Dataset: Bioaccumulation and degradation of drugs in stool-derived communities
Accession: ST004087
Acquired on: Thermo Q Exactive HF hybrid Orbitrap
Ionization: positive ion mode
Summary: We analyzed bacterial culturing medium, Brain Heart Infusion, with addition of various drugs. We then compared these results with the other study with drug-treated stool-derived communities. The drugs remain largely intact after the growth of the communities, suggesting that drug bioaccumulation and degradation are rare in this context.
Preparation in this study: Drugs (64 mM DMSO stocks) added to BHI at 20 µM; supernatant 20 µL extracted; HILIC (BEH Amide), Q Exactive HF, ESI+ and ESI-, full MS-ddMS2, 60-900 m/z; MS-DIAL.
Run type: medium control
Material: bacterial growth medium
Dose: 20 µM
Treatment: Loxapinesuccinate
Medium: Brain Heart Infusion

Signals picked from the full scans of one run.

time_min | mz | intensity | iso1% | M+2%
0.43 | 127.039 | 5.9e5 | - | -
0.43 | 395.137 | 5.9e5 | - | -
0.43 | 163.991 | 5.8e5 | - | -
0.43 | 182.939 | 5.5e5 | - | -
0.43 | 212.128 | 5.4e5 | - | -
0.43 | 407.824 | 5.4e5 | - | -
0.43 | 234.113 | 5.3e5 | - | -
0.43 | 246.113 | 5.3e5 | - | -
0.43 | 235.108 | 5.2e5 | - | -
0.43 | 257.129 | 5.1e5 | - | -
0.43 | 225.160 | 5.1e5 | - | -
0.43 | 233.129 | 5.0e5 | - | -
0.43 | 189.102 | 4.9e5 | - | -
0.43 | 464.723 | 4.8e5 | - | -
0.43 | 161.071 | 4.5e5 | - | -
0.43 | 269.150 | 4.3e5 | - | -
0.43 | 262.155 | 4.1e5 | - | -
0.43 | 251.139 | 4.0e5 | - | -
0.43 | 336.202 | 3.9e5 | - | -
0.43 | 205.097 | 3.9e5 | - | -
0.43 | 134.060 | 3.8e5 | - | -
0.43 | 76.040 | 3.7e5 | - | -
0.44 | 386.080 | 3.9e6 | 17 | -
0.44 | 79.022 | 3.4e6 | - | -
0.44 | 287.197 | 1.7e6 | - | -
0.44 | 354.239 | 1.2e6 | - | -
0.44 | 327.918 | 1.1e6 | - | -
0.44 | 532.010 | 1.0e6 | - | -
0.44 | 171.149 | 9.4e5 | - | -
0.44 | 133.105 | 8.6e5 | - | -
0.44 | 170.081 | 7.1e5 | - | -
0.44 | 286.892 | 6.9e5 | - | -
0.44 | 169.134 | 6.9e5 | - | -
0.44 | 400.845 | 6.7e5 | - | -
0.44 | 146.081 | 5.9e5 | - | -
0.44 | 283.165 | 5.6e5 | - | -
0.44 | 218.102 | 5.5e5 | - | -
0.44 | 169.061 | 5.4e5 | - | -
0.44 | 61.282 | 5.2e5 | - | -
0.44 | 124.040 | 4.8e5 | - | -
0.44 | 137.988 | 4.3e5 | - | -
0.44 | 176.082 | 4.2e5 | - | -
0.44 | 154.123 | 4.1e5 | - | -
0.44 | 183.113 | 3.6e6 | - | -
0.44 | 105.037 | 3.4e6 | - | -
0.44 | 91.022 | 2.5e6 | - | -
0.44 | 158.081 | 1.7e6 | - | -
0.44 | 311.197 | 8.9e5 | - | -
0.44 | 88.076 | 8.4e5 | - | -
0.44 | 306.121 | 8.3e5 | - | -
0.44 | 358.176 | 8.2e5 | - | -
0.44 | 61.281 | 7.8e5 | - | -
0.44 | 186.113 | 7.7e5 | - | -
0.44 | 427.106 | 6.8e5 | - | -
0.44 | 267.111 | 4.0e5 | - | -
0.44 | 174.076 | 3.9e5 | - | -
0.45 | 370.052 | 2.5e6 | 15 | -
0.45 | 151.087 | 1.8e6 | - | -
0.45 | 300.171 | 1.3e6 | - | -
0.45 | 215.085 | 1.1e6 | - | -
0.45 | 160.076 | 8.8e5 | - | -
0.45 | 107.053 | 7.1e5 | - | -
0.45 | 127.087 | 6.7e5 | - | -
0.45 | 126.055 | 6.6e5 | - | -
0.45 | 120.066 | 5.4e5 | - | -
0.45 | 130.065 | 4.6e5 | - | -
0.45 | 515.982 | 4.5e5 | - | -
0.45 | 119.061 | 3.6e5 | - | -
0.45 | 122.097 | 3.7e6 | 10 | -
0.45 | 124.076 | 1.8e6 | - | -
0.45 | 108.081 | 1.7e6 | - | -
0.45 | 133.076 | 1.6e6 | - | -
0.45 | 188.074 | 1.6e6 | - | -
0.45 | 188.093 | 1.1e6 | - | -
0.45 | 192.113 | 9.4e5 | - | -
0.45 | 318.887 | 7.2e5 | - | -
0.45 | 268.051 | 7.0e5 | - | -
0.45 | 286.155 | 6.7e5 | - | -
0.45 | 155.118 | 4.9e5 | - | -
0.45 | 360.023 | 4.4e5 | - | -
0.45 | 280.127 | 3.9e5 | - | -
0.45 | 106.050 | 3.7e5 | - | -
0.45 | 565.567 | 3.7e5 | - | -
0.46 | 220.145 | 2.7e6 | 13 | -
0.46 | 385.926 | 2.0e6 | 15 | -
0.46 | 379.107 | 8.7e5 | - | -
0.46 | 140.107 | 8.0e5 | - | -
0.46 | 427.062 | 5.9e5 | - | -
0.46 | 410.171 | 4.7e5 | - | -
0.47 | 162.066 | 4.4e6 | - | -
0.47 | 281.022 | 3.3e6 | 12 | 11
0.47 | 128.071 | 2.4e6 | 11 | -
0.47 | 233.103 | 1.5e6 | - | -
0.47 | 61.040 | 1.3e6 | - | -
0.47 | 130.086 | 9.8e5 | - | -
0.47 | 201.991 | 8.7e5 | - | -
0.47 | 198.124 | 7.2e5 | - | -
0.47 | 147.092 | 3.7e5 | - | -
0.47 | 255.077 | 2.2e6 | - | -
0.48 | 201.123 | 9.4e5 | - | -
0.48 | 228.123 | 7.8e5 | - | -
0.48 | 230.175 | 5.9e5 | - | -
0.49 | 327.192 | 1.0e6 | - | -
0.49 | 354.239 | 1.0e6 | - | -
0.49 | 315.192 | 9.9e5 | - | -
0.49 | 119.090 | 5.3e5 | - | -
0.49 | 239.011 | 5.0e5 | - | -
0.49 | 182.995 | 3.7e5 | - | -
0.49 | 140.090 | 2.5e6 | - | -
0.49 | 121.076 | 1.7e6 | - | -
0.49 | 342.931 | 6.4e5 | - | -
0.49 | 442.984 | 6.2e5 | - | -
0.49 | 384.348 | 5.9e5 | - | -
0.50 | 155.974 | 1.9e6 | - | -
0.50 | 301.176 | 1.4e6 | - | -
0.50 | 303.043 | 1.2e6 | - | -
0.50 | 89.507 | 1.1e6 | - | -
0.50 | 253.155 | 1.1e6 | - | -
0.50 | 199.189 | 1.0e6 | - | -
0.50 | 199.001 | 9.8e5 | - | -
0.50 | 340.223 | 9.6e5 | - | -
0.50 | 297.053 | 8.4e5 | - | -
0.50 | 216.160 | 7.1e5 | - | -
0.50 | 173.985 | 6.1e5 | - | -
0.50 | 407.947 | 6.1e5 | - | -
0.50 | 156.066 | 5.8e5 | - | -
0.50 | 262.108 | 4.6e5 | - | -
0.50 | 158.154 | 4.0e5 | - | -
0.50 | 195.006 | 3.5e5 | - | -
0.51 | 239.995 | 2.7e6 | - | -
0.51 | 326.080 | 1.9e6 | 20 | -
0.51 | 194.129 | 1.2e6 | - | -
0.51 | 65.006 | 9.3e5 | - | -
0.51 | 126.092 | 8.9e5 | - | -
0.51 | 264.160 | 7.7e5 | - | -
0.51 | 182.101 | 5.3e5 | - | -
0.51 | 214.144 | 4.8e5 | - | -
0.51 | 338.342 | 4.2e5 | - | -
0.51 | 370.270 | 3.4e5 | - | -
0.51 | 86.097 | 4.0e6 | - | -
0.51 | 164.071 | 2.8e6 | - | -
0.51 | 144.102 | 2.4e6 | - | -
0.51 | 94.041 | 2.3e6 | - | -
0.51 | 116.071 | 2.0e6 | - | -
0.51 | 185.129 | 2.0e6 | 10 | -
0.51 | 111.021 | 1.5e6 | - | -
0.51 | 120.081 | 1.1e6 | - | -
0.51 | 214.107 | 7.6e5 | - | -
0.51 | 109.023 | 7.5e5 | - | -
0.51 | 287.160 | 7.1e5 | - | -
0.51 | 112.018 | 6.8e5 | - | -
0.51 | 326.208 | 6.6e5 | - | -
0.51 | 367.106 | 5.5e5 | - | -
0.51 | 104.071 | 5.3e5 | - | -
0.51 | 74.061 | 4.9e5 | - | -
0.51 | 215.139 | 4.2e5 | - | -
0.51 | 163.070 | 4.0e5 | - | -
0.52 | 95.033 | 2.8e6 | - | -
0.52 | 271.202 | 1.9e6 | 17 | -
0.52 | 231.117 | 1.9e6 | - | -
0.52 | 291.170 | 7.6e5 | - | -
0.52 | 93.040 | 5.2e5 | - | -
0.52 | 150.058 | 4.6e5 | - | -
0.52 | 93.021 | 4.3e5 | - | -
0.52 | 88.022 | 3.9e5 | - | -
0.52 | 207.124 | 3.5e5 | - | -
0.53 | 257.186 | 4.1e6 | 16 | -
0.53 | 356.255 | 3.8e6 | 17 | -
0.53 | 236.128 | 2.2e6 | 14 | -
0.53 | 155.082 | 1.7e6 | - | -
0.53 | 166.098 | 1.3e6 | - | -
0.53 | 275.139 | 1.3e6 | 19 | -
0.53 | 239.139 | 1.2e6 | - | -
0.53 | 172.097 | 1.2e6 | - | -
0.53 | 398.229 | 1.0e6 | - | -
0.53 | 158.118 | 9.4e5 | - | -
0.53 | 299.160 | 9.0e5 | - | -
0.53 | 110.522 | 8.6e5 | - | -
0.53 | 300.134 | 8.6e5 | - | -
0.53 | 390.239 | 8.4e5 | - | -
0.53 | 212.128 | 7.8e5 | - | -
0.53 | 312.064 | 7.7e5 | - | -
0.53 | 225.124 | 7.3e5 | - | -
0.53 | 211.108 | 7.3e5 | - | -
0.53 | 343.223 | 6.8e5 | - | -
0.53 | 265.155 | 6.5e5 | - | -
0.53 | 273.145 | 5.2e5 | - | -
0.53 | 303.010 | 4.8e5 | - | -
0.53 | 93.053 | 4.1e5 | - | -
0.53 | 368.091 | 3.7e5 | - | -
0.53 | 313.176 | 3.5e5 | - | -
0.53 | 188.128 | 2.2e6 | - | -
0.53 | 169.097 | 2.2e6 | - | -
0.53 | 285.144 | 1.8e6 | - | -
0.53 | 112.076 | 1.7e6 | - | -
0.53 | 98.060 | 1.2e6 | - | -
0.53 | 342.239 | 8.7e5 | - | -
0.53 | 171.113 | 7.8e5 | - | -
0.53 | 289.176 | 6.5e5 | - | -
0.53 | 223.108 | 5.0e5 | - | -
